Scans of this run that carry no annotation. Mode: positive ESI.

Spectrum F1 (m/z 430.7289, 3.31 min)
(70.0604, 24);(86.0928, 47)
(110.0680, 51);(112.0847, 11)
(120.0779, 52);(129.0982, 28)
(136.0747, 10);(141.0992, 11)
(156.1002, 19);(164.1181, 12)
(166.0841, 18);(175.0880, 9)
(183.1126, 13);(201.1238, 100)
(202.1248, 14);(209.1392, 24)
(229.1195, 13);(237.1382, 14)
(312.1334, 18);(334.1528, 26)
(352.1635, 28);(400.1924, 17)

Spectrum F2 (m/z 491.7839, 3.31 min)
(84.0780, 11);(86.0916, 18)
(102.0522, 21);(110.0689, 12)
(116.0690, 32);(120.0777, 42)
(129.0998, 18);(183.1119, 8)
(183.1497, 8);(186.0865, 7)
(197.1292, 13);(199.1068, 12)
(217.1179, 26);(227.1051, 17)
(231.1116, 33);(244.1667, 12)
(249.1233, 100);(250.1242, 13)
(259.1109, 7);(277.1169, 22)
(325.1904, 9);(360.1605, 9)

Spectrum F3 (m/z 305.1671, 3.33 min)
(60.0392, 3);(84.0765, 50)
(86.0926, 40);(110.0667, 4)
(120.0781, 16);(126.0880, 3)
(128.1040, 5);(129.1000, 100)
(130.0859, 4);(130.1036, 7)
(139.0826, 5);(147.1109, 4)
(166.0857, 4);(173.1285, 29)
(184.1083, 11);(199.1097, 3)
(209.0918, 19);(226.1180, 14)
(227.1044, 4);(244.1304, 8)
(262.1418, 7);(294.1829, 5)

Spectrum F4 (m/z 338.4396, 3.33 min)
(72.0761, 21);(84.0767, 11)
(86.0923, 20);(110.0680, 100)
(111.0708, 7);(113.0680, 10)
(120.0790, 12);(129.1007, 38)
(136.0755, 11);(141.0645, 10)
(143.1150, 13);(156.0755, 43)
(166.0585, 8);(171.1115, 33)
(181.1100, 11);(186.0852, 7)
(192.0748, 7);(200.1391, 10)
(209.1032, 16);(228.1337, 22)
(266.1613, 11);(319.1418, 10)

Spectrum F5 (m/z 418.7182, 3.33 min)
(70.0610, 15);(74.0551, 7)
(84.0399, 11);(84.0771, 10)
(86.0917, 37);(101.0685, 12)
(110.0690, 29);(113.0675, 7)
(120.0783, 49);(129.1020, 18)
(142.1203, 11);(143.1171, 10)
(157.1061, 6);(169.1329, 10)
(172.0723, 20);(187.1431, 100)
(188.1485, 7);(201.1219, 11)
(251.1118, 6);(305.1635, 8)
(322.1888, 8);(416.1938, 6)

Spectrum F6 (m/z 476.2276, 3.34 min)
(84.0396, 15);(84.0775, 15)
(86.0919, 55);(102.0507, 19)
(110.0675, 11);(120.0780, 16)
(129.0998, 39);(130.0843, 12)
(136.0743, 13);(141.0999, 15)
(147.1102, 12);(156.1008, 19)
(159.0742, 14);(183.1122, 13)
(187.0712, 21);(201.1227, 100)
(202.1257, 9);(217.0858, 10)
(227.0687, 11);(234.1244, 12)
(245.0762, 12);(294.1817, 23)

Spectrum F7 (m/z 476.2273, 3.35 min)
(70.0604, 14);(84.0777, 23)
(86.0920, 52);(88.0342, 9)
(102.0523, 26);(120.0784, 25)
(129.0997, 33);(130.0849, 12)
(136.0733, 13);(141.1007, 19)
(147.1110, 17);(156.1003, 27)
(159.0762, 12);(181.0584, 13)
(187.0693, 19);(199.0714, 18)
(201.1242, 100);(202.1250, 14)
(217.0818, 13);(231.0978, 9)
(234.1269, 9);(294.1817, 17)

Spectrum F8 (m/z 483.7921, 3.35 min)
(70.0607, 7);(84.0770, 26)
(86.0924, 49);(110.0653, 13)
(129.1000, 76);(130.1012, 8)
(141.1020, 8);(157.1302, 9)
(158.0908, 9);(169.0977, 25)
(175.1170, 30);(185.1299, 7)
(212.1396, 8);(230.1505, 19)
(254.1505, 13);(271.1771, 18)
(288.2031, 10);(359.2459, 10)
(439.2672, 13);(456.2954, 100)
(457.2948, 26);(483.7876, 8)

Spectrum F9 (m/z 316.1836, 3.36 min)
(70.0593, 5);(84.0769, 37)
(99.0491, 8);(115.0826, 19)
(120.0791, 6);(129.0999, 100)
(130.0636, 22);(130.1045, 7)
(132.0791, 25);(141.1039, 7)
(143.0786, 9);(159.0897, 56)
(160.0955, 15);(169.0968, 6)
(170.0580, 24);(186.1220, 38)
(204.1321, 11);(229.1538, 5)
(230.1305, 7);(246.1839, 8)
(247.1858, 5);(303.2030, 9)

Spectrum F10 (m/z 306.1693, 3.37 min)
(84.0770, 65);(86.0922, 42)
(110.0677, 100);(111.0884, 8)
(120.0787, 10);(129.1001, 97)
(138.0641, 7);(139.0844, 7)
(164.1179, 7);(166.0603, 50)
(181.1074, 11);(184.1065, 12)
(209.0990, 45);(209.1394, 10)
(220.1088, 27);(226.1200, 18)
(237.1350, 69);(238.1369, 9)
(244.1333, 7);(248.1136, 11)
(260.1154, 11);(294.1811, 9)

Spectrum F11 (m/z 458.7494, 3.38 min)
(70.0602, 13);(72.0766, 16)
(84.0768, 38);(86.0926, 50)
(110.0683, 100);(120.0781, 46)
(129.0996, 78);(136.0738, 20)
(166.0606, 42);(166.0851, 17)
(173.1254, 14);(181.1099, 24)
(187.1077, 16);(201.1246, 28)
(203.1039, 16);(209.1019, 44)
(220.1103, 16);(226.1173, 39)
(237.1373, 44);(244.1307, 19)
(296.1476, 14);(308.1724, 27)

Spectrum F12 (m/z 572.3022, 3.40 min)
(70.0603, 60);(74.0560, 19)
(84.0405, 18);(84.0766, 41)
(86.0920, 26);(102.0513, 15)
(129.1005, 95);(130.1041, 19)
(140.0687, 19);(185.0914, 23)
(195.0767, 13);(202.1178, 19)
(203.1025, 100);(216.1343, 30)
(230.1137, 14);(231.0975, 48)
(240.1349, 25);(313.1896, 28)
(424.2251, 15);(442.2305, 38)
(490.2808, 13);(543.2833, 13)

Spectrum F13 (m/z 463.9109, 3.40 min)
(70.0609, 39);(84.0404, 18)
(84.0755, 20);(86.0947, 23)
(102.0514, 18);(110.0677, 100)
(112.0841, 23);(118.0843, 13)
(120.0771, 28);(129.0992, 17)
(136.0757, 28);(143.1156, 17)
(156.0755, 18);(187.1062, 14)
(199.1067, 15);(201.1230, 16)
(213.1234, 14);(215.1393, 45)
(227.1062, 29);(253.1673, 24)
(356.1452, 13);(454.2465, 35)

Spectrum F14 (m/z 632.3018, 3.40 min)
(70.0605, 41);(86.0926, 13)
(101.0667, 12);(102.0517, 9)
(129.0983, 9);(186.0865, 11)
(203.1030, 68);(204.1054, 11)
(209.0900, 11);(243.1117, 9)
(266.1144, 100);(267.1143, 11)
(313.1372, 9);(335.1761, 36)
(354.1398, 10);(363.1657, 39)
(423.1698, 9);(430.1448, 10)
(448.2580, 16);(453.2499, 9)
(476.2464, 25);(533.2734, 11)

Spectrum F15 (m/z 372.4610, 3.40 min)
(70.0607, 24);(72.0752, 10)
(84.0779, 15);(86.0931, 33)
(88.0352, 6);(110.0673, 100)
(111.0699, 10);(120.0777, 7)
(129.0991, 15);(136.0818, 9)
(157.0604, 6);(175.0738, 6)
(181.1080, 16);(201.1213, 18)
(209.1023, 16);(234.1237, 6)
(251.1520, 6);(253.1652, 9)
(266.1645, 9);(270.1917, 7)
(328.1504, 6);(366.1718, 6)

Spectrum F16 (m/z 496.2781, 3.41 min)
(70.0604, 10);(72.0770, 11)
(84.0763, 10);(86.0918, 19)
(101.1052, 9);(102.0511, 13)
(110.0682, 100);(111.0705, 9)
(120.0780, 9);(129.0993, 17)
(136.0757, 36);(157.0589, 16)
(166.0585, 13);(181.1095, 15)
(187.1062, 17);(201.1243, 14)
(209.1030, 31);(215.1397, 19)
(253.1658, 9);(266.1600, 9)
(479.2632, 12);(484.2928, 13)

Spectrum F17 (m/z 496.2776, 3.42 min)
(70.0607, 31);(84.0777, 16)
(86.0919, 63);(102.0508, 19)
(110.0680, 100);(112.0839, 23)
(115.0836, 22);(120.0784, 12)
(129.0995, 26);(136.0735, 49)
(175.0717, 14);(181.1091, 22)
(187.1101, 20);(209.1004, 27)
(215.1383, 16);(231.1682, 15)
(240.1465, 22);(251.1129, 31)
(253.1655, 15);(268.1419, 47)
(399.2348, 43);(484.2867, 12)

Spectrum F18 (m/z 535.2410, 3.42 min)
(70.0607, 41);(84.0770, 22)
(86.0919, 13);(110.0686, 42)
(120.0780, 100);(121.0819, 12)
(129.0999, 41);(130.0650, 17)
(136.0731, 26);(143.1161, 12)
(157.0963, 34);(159.0742, 11)
(172.0729, 15);(175.0875, 10)
(177.1029, 40);(182.0801, 16)
(185.0918, 23);(190.0872, 18)
(207.1223, 17);(217.1055, 10)
(235.1071, 54);(240.1335, 17)

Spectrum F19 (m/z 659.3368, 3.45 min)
(86.0935, 15);(101.0689, 7)
(129.0986, 10);(132.0992, 12)
(136.0741, 6);(185.0556, 9)
(186.0844, 15);(201.1275, 11)
(202.0845, 9);(213.0513, 14)
(228.1345, 7);(230.0778, 100)
(231.0768, 13);(242.1491, 11)
(254.1500, 6);(298.1387, 15)
(299.1724, 25);(300.1545, 17)
(301.1160, 7);(315.1685, 11)
(317.1864, 16);(343.1629, 23)

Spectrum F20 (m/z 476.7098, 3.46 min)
(70.0629, 7);(84.0399, 12)
(84.0783, 9);(86.0926, 27)
(102.0544, 12);(110.0695, 15)
(118.0846, 9);(120.0758, 8)
(129.1011, 30);(130.1057, 8)
(132.0787, 15);(136.0731, 7)
(141.1015, 12);(156.1010, 16)
(159.0898, 30);(170.0602, 27)
(183.1125, 29);(201.1221, 100)
(202.0882, 8);(202.1273, 11)
(229.1188, 34);(249.0993, 7)

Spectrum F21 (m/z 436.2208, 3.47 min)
(70.0605, 41);(84.0395, 25)
(84.0772, 16);(86.0924, 30)
(102.0525, 14);(110.0681, 86)
(120.0785, 100);(129.1004, 31)
(136.0746, 35);(141.1015, 22)
(143.1156, 14);(155.0816, 13)
(169.0964, 24);(186.0899, 18)
(199.1077, 28);(215.1377, 12)
(222.0949, 17);(227.1139, 77)
(231.1144, 31);(249.1240, 51)
(267.1146, 14);(326.1915, 14)

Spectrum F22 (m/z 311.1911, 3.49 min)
(70.0613, 9);(84.0771, 3)
(86.0928, 64);(110.0681, 100)
(111.0694, 5);(120.0771, 6)
(129.0983, 3);(138.0632, 6)
(157.1324, 29);(158.1358, 3)
(162.1014, 18);(164.0804, 4)
(166.0608, 27);(181.1088, 13)
(182.1111, 3);(207.1248, 23)
(208.1276, 4);(209.1044, 24)
(219.0878, 5);(227.1148, 6)
(235.1205, 56);(236.1210, 7)

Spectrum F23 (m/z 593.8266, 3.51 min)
(74.0557, 26);(84.0411, 59)
(84.0770, 100);(86.0918, 49)
(87.0512, 22);(101.0685, 53)
(102.0519, 30);(118.0833, 38)
(129.0996, 79);(171.1110, 20)
(183.1115, 65);(197.1631, 27)
(229.1192, 88);(230.1125, 32)
(242.1511, 26);(330.1419, 20)
(342.2515, 19);(370.2458, 36)
(406.7368, 22);(455.3370, 21)
(483.3329, 22);(540.3505, 20)

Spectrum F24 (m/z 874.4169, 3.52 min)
(86.0927, 9);(171.0743, 4)
(185.0917, 4);(213.0864, 22)
(284.1255, 23);(286.1398, 11)
(304.1516, 6);(314.1348, 5)
(326.0997, 4);(343.1259, 5)
(355.1628, 11);(373.1752, 4)
(383.1930, 7);(401.2046, 100)
(402.2070, 18);(438.1989, 4)
(456.2094, 16);(474.2199, 5)
(502.2525, 12);(553.2604, 5)
(757.3390, 4);(874.4164, 9)

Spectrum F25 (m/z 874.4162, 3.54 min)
(86.0924, 13);(171.0755, 5)
(213.0871, 25);(258.1465, 4)
(284.1255, 22);(285.1286, 5)
(286.1420, 11);(304.1522, 5)
(314.1371, 4);(326.0995, 4)
(343.1271, 5);(355.1631, 11)
(373.1743, 4);(383.1944, 9)
(401.2052, 100);(402.2085, 21)
(438.2025, 4);(456.2110, 14)
(474.2219, 5);(502.2523, 13)
(553.2606, 5);(874.4203, 8)

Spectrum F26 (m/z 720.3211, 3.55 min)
(70.0592, 28);(102.0519, 18)
(120.0789, 15);(187.1077, 14)
(199.1065, 48);(213.0883, 13)
(215.1008, 13);(227.1030, 77)
(228.1067, 20);(244.0947, 20)
(263.1055, 21);(280.1301, 45)
(341.1470, 48);(342.1313, 59)
(343.1352, 14);(441.2007, 14)
(456.1770, 14);(457.1605, 19)
(461.2089, 18);(489.2028, 17)
(506.2271, 100);(507.2297, 24)

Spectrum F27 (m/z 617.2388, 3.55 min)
(70.0621, 59);(84.0416, 30)
(84.0779, 44);(86.0922, 95)
(87.0527, 34);(101.0689, 34)
(102.0539, 33);(110.0692, 38)
(129.0969, 51);(143.1169, 47)
(185.1625, 30);(211.1821, 30)
(213.0895, 30);(216.0943, 29)
(240.1338, 52);(358.2094, 39)
(393.9735, 38);(415.9754, 42)
(475.9985, 37);(477.9929, 45)
(540.0120, 100);(558.0162, 52)

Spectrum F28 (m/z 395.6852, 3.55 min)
(84.0771, 32);(86.0923, 61)
(110.0690, 100);(115.0473, 22)
(120.0780, 12);(129.0990, 18)
(130.0828, 23);(143.1154, 26)
(147.1121, 24);(157.0588, 30)
(166.0606, 14);(171.1123, 10)
(175.0701, 10);(181.1064, 21)
(192.0768, 14);(209.1032, 36)
(223.1548, 22);(230.0770, 15)
(251.1505, 20);(322.1898, 10)
(343.1631, 11);(366.1826, 13)

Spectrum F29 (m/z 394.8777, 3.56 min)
(84.0766, 25);(86.0926, 69)
(87.0518, 12);(110.0684, 100)
(111.0711, 9);(115.0475, 15)
(120.0777, 12);(129.0997, 20)
(130.0843, 23);(143.1165, 21)
(147.1114, 19);(157.0592, 31)
(166.0588, 9);(175.0716, 18)
(181.1080, 16);(192.0775, 11)
(209.1035, 31);(223.1546, 19)
(229.1187, 9);(251.1507, 13)
(322.1888, 13);(366.1792, 10)

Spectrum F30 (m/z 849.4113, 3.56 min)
(110.0683, 31);(213.0870, 13)
(290.1733, 9);(314.1374, 12)
(320.1737, 17);(321.1762, 4)
(348.1680, 68);(349.1708, 13)
(371.1587, 8);(405.2016, 4)
(484.2427, 9);(502.2523, 57)
(503.2552, 13);(560.2487, 18)
(561.2523, 6);(621.2979, 5)
(639.3119, 11);(643.2867, 6)
(661.2941, 10);(718.3180, 5)
(831.4045, 4);(849.4101, 100)

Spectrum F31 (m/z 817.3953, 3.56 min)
(70.0601, 6);(171.0759, 6)
(185.0922, 8);(187.0716, 5)
(189.1228, 5);(201.1235, 29)
(213.0870, 38);(229.1178, 22)
(284.1256, 40);(285.1306, 4)
(298.1417, 29);(302.1360, 7)
(304.1508, 5);(314.1367, 9)
(316.1507, 8);(383.1934, 6)
(399.1897, 17);(401.2055, 100)
(402.2078, 20);(403.1854, 9)
(502.2493, 11);(553.2625, 5)

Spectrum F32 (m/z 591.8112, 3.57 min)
(84.0780, 34);(86.0923, 83)
(110.0681, 100);(129.0995, 48)
(130.0837, 33);(143.1155, 25)
(147.1118, 35);(157.0611, 34)
(175.0700, 38);(203.0648, 55)
(209.1026, 36);(213.1230, 64)
(223.1550, 26);(251.1508, 35)
(260.0879, 91);(260.1947, 21)
(345.1789, 20);(366.1791, 18)
(370.2108, 28);(489.2642, 21)
(581.2651, 18);(591.8063, 19)

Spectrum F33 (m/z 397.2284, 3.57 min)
(70.0607, 9);(84.0768, 27)
(86.0926, 66);(87.0526, 10)
(110.0682, 100);(115.0484, 10)
(120.0786, 26);(129.1003, 21)
(130.0837, 27);(143.1150, 16)
(147.1114, 18);(157.0605, 25)
(171.1120, 17);(175.0704, 14)
(181.1045, 21);(192.0753, 10)
(207.1137, 12);(209.1024, 29)
(223.1551, 16);(248.1620, 18)
(251.1505, 13);(322.1887, 9)

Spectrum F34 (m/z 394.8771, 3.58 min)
(70.0612, 14);(84.0766, 28)
(86.0925, 61);(88.0364, 8)
(110.0682, 100);(115.0480, 14)
(120.0783, 20);(129.1006, 21)
(130.0836, 20);(143.1145, 14)
(147.1103, 20);(157.0603, 31)
(171.1119, 10);(175.0710, 10)
(181.1060, 18);(192.0749, 10)
(203.0656, 7);(207.1114, 8)
(209.1039, 32);(223.1534, 18)
(248.1601, 14);(251.1492, 12)

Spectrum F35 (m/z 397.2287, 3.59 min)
(70.0608, 10);(84.0769, 27)
(86.0924, 85);(110.0681, 100)
(115.0475, 11);(120.0784, 24)
(129.0999, 30);(130.0830, 15)
(143.1156, 21);(147.1113, 19)
(157.0597, 19);(171.1090, 16)
(173.1271, 10);(175.0668, 14)
(181.1030, 14);(187.1442, 10)
(207.1104, 10);(209.1034, 26)
(223.1559, 18);(248.1606, 14)
(280.1412, 20);(349.2103, 10)

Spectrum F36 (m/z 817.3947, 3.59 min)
(70.0608, 5);(161.0899, 6)
(171.0766, 5);(185.0936, 13)
(187.0695, 8);(189.1219, 5)
(201.1226, 28);(213.0880, 35)
(229.1187, 22);(284.1248, 35)
(298.1401, 23);(299.1498, 5)
(302.1345, 9);(316.1533, 10)
(355.2050, 5);(383.1935, 6)
(399.1885, 15);(401.2046, 100)
(402.2061, 20);(454.1961, 5)
(502.2494, 13);(553.2578, 5)

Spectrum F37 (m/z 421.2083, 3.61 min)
(70.0602, 33);(84.0772, 56)
(86.0922, 82);(102.0502, 13)
(110.0675, 25);(120.0754, 13)
(127.0840, 12);(129.1000, 100)
(136.0731, 35);(147.1121, 22)
(155.0807, 52);(186.1226, 27)
(187.0701, 16);(199.1807, 28)
(215.1398, 11);(218.1493, 19)
(284.1255, 82);(285.1279, 20)
(300.1548, 19);(307.6827, 14)
(369.2147, 11);(397.2126, 22)

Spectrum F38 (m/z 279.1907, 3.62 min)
(72.0778, 3);(84.0423, 8)
(86.0929, 21);(101.0695, 5)
(103.0517, 4);(115.0800, 2)
(120.0779, 100);(121.0823, 6)
(132.0804, 3);(141.0981, 4)
(156.1018, 4);(197.1019, 22)
(201.1249, 19);(214.1302, 12)
(215.1311, 6)

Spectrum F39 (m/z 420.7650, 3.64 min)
(70.0611, 32);(84.0775, 28)
(86.0928, 100);(87.0946, 13)
(102.0524, 22);(110.0676, 24)
(127.0848, 15);(129.0986, 58)
(130.0842, 16);(147.1102, 21)
(155.0805, 70);(173.0911, 20)
(186.1198, 14);(187.1066, 33)
(188.0704, 37);(199.1807, 40)
(218.1505, 25);(256.1296, 21)
(284.1244, 96);(300.1584, 25)
(331.2311, 12);(397.2070, 19)

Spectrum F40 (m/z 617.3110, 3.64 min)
(70.0598, 42);(84.0408, 35)
(86.0927, 97);(87.0518, 27)
(101.0683, 29);(110.0678, 39)
(129.0993, 69);(136.0757, 28)
(199.1792, 44);(201.1229, 100)
(217.0845, 52);(226.1571, 37)
(227.1745, 42);(229.1191, 31)
(237.1200, 31);(245.0785, 45)
(286.1409, 64);(355.1973, 64)
(455.9893, 42);(477.9927, 52)
(540.0085, 53);(558.0133, 37)

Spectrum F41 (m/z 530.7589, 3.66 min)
(70.0609, 6);(72.0764, 9)
(84.0399, 13);(86.0923, 12)
(101.0664, 10);(110.0681, 47)
(118.0831, 7);(120.0784, 100)
(121.0814, 10);(183.1122, 13)
(195.0871, 10);(197.1018, 7)
(201.1226, 9);(212.1159, 5)
(217.0990, 6);(225.0992, 17)
(228.1356, 8);(229.1179, 6)
(235.1080, 11);(263.1012, 8)
(264.1089, 11);(282.1210, 13)

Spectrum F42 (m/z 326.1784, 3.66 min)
(70.0601, 15);(74.0554, 55)
(84.0402, 25);(86.0928, 36)
(112.0844, 20);(115.0835, 20)
(120.0789, 22);(129.0647, 14)
(141.1008, 17);(156.1100, 14)
(166.0854, 12);(171.0756, 33)
(175.1186, 38);(201.1236, 96)
(253.1655, 27);(263.1384, 17)
(271.1786, 12);(288.2048, 100)
(289.2079, 18);(305.1626, 70)
(306.1638, 18);(322.1885, 30)

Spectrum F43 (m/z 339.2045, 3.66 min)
(70.0623, 7);(84.0407, 10)
(86.0930, 70);(87.0961, 7)
(102.0517, 10);(103.0522, 6)
(110.0662, 7);(112.0850, 12)
(115.0826, 11);(116.0674, 12)
(120.0783, 100);(121.0829, 9)
(175.1184, 18);(229.1537, 12)
(249.1238, 26);(251.1150, 8)
(269.1243, 13);(271.1755, 19)
(277.1199, 12);(287.1375, 6)
(288.2038, 7);(304.1618, 24)

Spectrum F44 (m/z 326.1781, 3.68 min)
(70.0609, 32);(74.0559, 48)
(84.0408, 21);(86.0923, 58)
(112.0842, 19);(115.0835, 23)
(120.0775, 29);(129.0636, 15)
(141.1019, 19);(156.1019, 17)
(158.0925, 15);(171.0749, 33)
(175.1174, 32);(201.1229, 96)
(202.1247, 17);(253.1653, 55)
(263.1375, 17);(271.1752, 13)
(288.2046, 100);(289.2060, 13)
(305.1625, 47);(322.1891, 30)

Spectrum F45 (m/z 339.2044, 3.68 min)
(70.0621, 11);(84.0409, 10)
(86.0927, 35);(103.0532, 6)
(110.0688, 8);(112.0824, 15)
(115.0820, 14);(116.0681, 11)
(120.0775, 100);(121.0785, 8)
(158.0915, 7);(175.1189, 8)
(185.0975, 7);(225.1715, 11)
(229.1536, 7);(249.1220, 11)
(255.1081, 19);(271.1829, 10)
(277.1174, 6);(286.1413, 6)
(287.1342, 9);(304.1655, 9)

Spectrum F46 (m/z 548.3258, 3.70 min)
(70.0604, 18);(86.0922, 100)
(129.0979, 10);(136.0726, 13)
(147.1108, 10);(169.0960, 12)
(183.1484, 28);(199.1800, 66)
(200.1851, 10);(203.1018, 26)
(211.1447, 25);(226.1555, 14)
(227.1752, 19);(231.0988, 35)
(244.1658, 58);(245.1668, 10)
(302.1366, 18);(313.1864, 13)
(325.1886, 44);(326.1818, 11)
(341.1838, 12);(358.2097, 25)

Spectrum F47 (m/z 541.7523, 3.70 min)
(70.0601, 30);(86.0922, 33)
(104.0510, 12);(110.0687, 64)
(120.0806, 12);(129.0991, 16)
(132.1012, 25);(181.1069, 25)
(192.0758, 30);(203.1372, 12)
(209.1033, 100);(210.1074, 12)
(212.1042, 30);(237.1310, 16)
(238.1196, 25);(247.1164, 13)
(308.1749, 26);(309.1714, 14)
(330.1408, 13);(423.1906, 14)
(467.1872, 12);(538.2280, 56)

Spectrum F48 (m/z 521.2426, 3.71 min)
(84.0411, 17);(86.0927, 28)
(102.0515, 37);(110.0685, 78)
(129.0995, 13);(136.0739, 100)
(157.1332, 11);(173.0914, 16)
(201.0856, 19);(209.1037, 20)
(215.1373, 12);(221.0941, 11)
(248.1148, 26);(266.1263, 54)
(269.1269, 11);(289.1351, 14)
(306.1609, 24);(337.1640, 23)
(394.1865, 21);(435.2050, 31)
(488.2851, 20);(495.2301, 12)

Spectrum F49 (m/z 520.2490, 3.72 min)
(84.0407, 27);(86.0927, 44)
(102.0512, 42);(110.0681, 80)
(129.0654, 12);(129.1000, 14)
(136.0737, 100);(157.1315, 20)
(173.0910, 16);(181.1094, 13)
(201.0874, 16);(209.1023, 19)
(248.1176, 29);(266.1270, 52)
(289.1327, 22);(306.1607, 17)
(337.1649, 25);(394.1846, 26)
(417.2453, 16);(435.2053, 29)
(488.2852, 20);(495.2291, 15)

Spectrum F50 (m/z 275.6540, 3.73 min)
(70.0244, 10);(70.0601, 35)
(86.0919, 56);(88.0362, 32)
(110.0211, 24);(112.0837, 52)
(113.1043, 31);(114.0977, 10)
(115.0837, 20);(116.0670, 11)
(120.0787, 100);(138.0899, 10)
(141.1012, 40);(156.1009, 10)
(166.0840, 19);(175.1184, 66)
(184.0949, 13);(185.1031, 14)
(201.1219, 43);(246.1134, 9)
(253.1686, 24);(263.1378, 16)

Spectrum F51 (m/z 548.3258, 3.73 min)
(86.0926, 100);(102.0521, 32)
(129.1001, 15);(136.0742, 15)
(145.0958, 74);(173.0909, 99)
(183.1503, 16);(197.1249, 16)
(199.1792, 38);(201.0862, 17)
(201.1231, 44);(215.1392, 36)
(227.1756, 16);(231.0954, 21)
(244.1650, 38);(245.1848, 17)
(288.2036, 27);(302.1365, 100)
(305.1614, 18);(325.1904, 25)
(403.2318, 30);(435.2691, 24)

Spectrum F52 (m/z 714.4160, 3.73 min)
(72.0770, 13);(129.0986, 24)
(157.0968, 13);(171.1115, 29)
(186.0862, 40);(203.1409, 16)
(228.1351, 100);(229.1338, 17)
(257.1223, 21);(299.1722, 30)
(299.2109, 47);(325.1892, 17)
(327.2003, 23);(396.1863, 17)
(398.2422, 24);(413.2167, 14)
(467.2191, 13);(467.2623, 17)
(484.2547, 15);(495.2652, 16)
(583.3180, 21);(714.4171, 16)

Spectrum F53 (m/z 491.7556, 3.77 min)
(70.0606, 45);(74.0555, 8)
(86.0916, 13);(102.0519, 12)
(110.0681, 70);(120.0780, 56)
(138.0658, 7);(141.0995, 16)
(169.0966, 31);(178.1332, 20)
(187.1075, 100);(188.1091, 12)
(201.0885, 7);(201.1231, 9)
(215.1390, 12);(223.1560, 62)
(224.1590, 16);(231.1139, 8)
(251.1524, 51);(252.1549, 7)
(298.1403, 24);(299.1442, 7)

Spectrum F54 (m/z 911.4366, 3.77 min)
(86.0923, 33);(136.0737, 19)
(230.1491, 13);(231.0975, 20)
(249.1097, 16);(249.1587, 10)
(258.1465, 100);(259.1493, 13)
(265.1202, 13);(277.1540, 16)
(293.1148, 29);(342.1356, 10)
(343.2341, 26);(371.2314, 45)
(421.2107, 16);(422.1575, 30)
(523.2111, 11);(534.2928, 24)
(541.2143, 10);(550.2509, 11)
(663.3387, 15);(911.4411, 9)

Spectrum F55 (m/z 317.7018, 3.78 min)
(84.0772, 27);(86.0925, 4)
(101.0661, 2);(103.0495, 4)
(107.0465, 3);(120.0778, 100)
(121.0815, 13);(129.0997, 19)
(130.1037, 3);(131.0462, 3)
(141.0995, 6);(155.1179, 3)
(166.0848, 23);(167.0892, 3)
(171.1092, 3);(183.1493, 5)
(185.1662, 2);(200.1742, 4)
(210.1634, 3);(213.1593, 2)
(257.1992, 5);(271.2178, 3)

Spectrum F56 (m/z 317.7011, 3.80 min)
(84.0762, 33);(86.0928, 7)
(103.0516, 7);(120.0781, 100)
(121.0816, 13);(129.1001, 18)
(131.0452, 3);(138.1268, 4)
(141.0993, 5);(155.1184, 6)
(166.0858, 24);(167.0900, 4)
(171.1098, 2);(183.1498, 11)
(184.1538, 2);(185.1719, 3)
(200.1758, 6);(210.1637, 3)
(213.1618, 6);(228.1741, 2)
(257.1952, 4);(271.2135, 4)

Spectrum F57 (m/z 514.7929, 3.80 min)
(70.0609, 12);(72.0760, 16)
(84.0399, 11);(86.0926, 100)
(102.0508, 23);(110.0677, 21)
(120.0771, 17);(129.1016, 10)
(186.1234, 37);(201.1239, 12)
(214.1186, 14);(215.1383, 57)
(226.0800, 10);(243.1339, 37)
(244.0948, 25);(253.1695, 10)
(343.1614, 11);(344.1650, 11)
(357.1771, 14);(443.2338, 12)
(460.2538, 17);(474.2666, 10)

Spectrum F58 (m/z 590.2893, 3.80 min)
(70.0605, 10);(86.0913, 13)
(102.0518, 10);(110.0680, 15)
(120.0786, 10);(136.0733, 100)
(137.0776, 10);(165.0531, 22)
(182.0804, 42);(193.0947, 22)
(211.1449, 10);(235.1071, 9)
(239.1119, 63);(265.1167, 12)
(293.1113, 11);(296.1400, 9)
(322.1527, 27);(340.1623, 48)
(348.1687, 8);(421.2222, 15)
(439.2313, 27);(536.2822, 9)

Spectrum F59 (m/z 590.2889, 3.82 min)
(70.0615, 13);(86.0934, 29)
(102.0502, 15);(110.0678, 30)
(120.0776, 34);(129.1022, 21)
(136.0736, 100);(165.0536, 22)
(182.0801, 56);(183.1496, 16)
(193.0962, 17);(235.1104, 26)
(239.1125, 64);(263.1070, 20)
(270.1822, 11);(296.1376, 13)
(322.1507, 33);(340.1631, 32)
(348.1651, 14);(377.1461, 15)
(421.2176, 24);(439.2328, 22)

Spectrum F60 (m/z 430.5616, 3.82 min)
(70.0612, 5);(86.0922, 12)
(102.0508, 10);(110.0682, 100)
(120.0787, 69);(132.0986, 6)
(138.0623, 7);(141.0991, 16)
(156.0779, 7);(169.0965, 27)
(178.1335, 16);(209.1010, 7)
(215.1370, 9);(223.1551, 62)
(224.1562, 12);(227.1151, 38)
(237.1341, 6);(251.1512, 42)
(298.1400, 10);(326.1871, 6)
(397.2139, 6);(419.2403, 6)

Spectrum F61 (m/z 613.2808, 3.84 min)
(86.0930, 8);(102.0520, 17)
(110.0685, 5);(120.0785, 5)
(129.1001, 7);(136.0739, 100)
(137.0770, 12);(141.0642, 10)
(159.0737, 27);(160.0806, 5)
(185.1310, 5);(187.0718, 13)
(193.0957, 6);(201.0874, 6)
(221.0929, 17);(238.1226, 6)
(258.1082, 7);(292.1303, 6)
(306.1614, 7);(329.1471, 8)
(435.2044, 6);(548.2898, 13)

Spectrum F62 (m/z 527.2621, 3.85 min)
(70.0610, 13);(84.0758, 6)
(86.0931, 16);(102.0491, 6)
(110.0678, 7);(116.0685, 19)
(120.0786, 40);(129.0988, 7)
(136.0749, 11);(155.0802, 9)
(157.0972, 6);(185.1279, 10)
(187.1073, 8);(192.0750, 6)
(201.1194, 9);(215.1414, 9)
(237.1248, 42);(263.1379, 10)
(267.1171, 10);(276.0418, 100)
(277.0469, 12);(322.1916, 7)

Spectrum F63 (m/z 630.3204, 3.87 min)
(70.0606, 22);(72.0766, 7)
(84.0760, 15);(86.0923, 12)
(101.0681, 11);(102.0497, 10)
(110.0691, 8);(113.0660, 7)
(120.0777, 11);(129.0998, 27)
(136.0740, 100);(155.0771, 11)
(187.1070, 12);(217.0818, 11)
(226.1173, 9);(254.0609, 9)
(265.1225, 14);(281.1506, 13)
(286.1435, 9);(361.1803, 9)
(368.1233, 9);(584.2717, 12)

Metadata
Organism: Homo sapiens
Acquired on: maXis
Clinical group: cystic fibrosis
Extract: ethyl acetate and methanol
Material: sputum
Method: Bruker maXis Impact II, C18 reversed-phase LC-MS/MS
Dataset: Longitudinal CF Sputum Samples
Tags: Cystic Fibrosis
Accession: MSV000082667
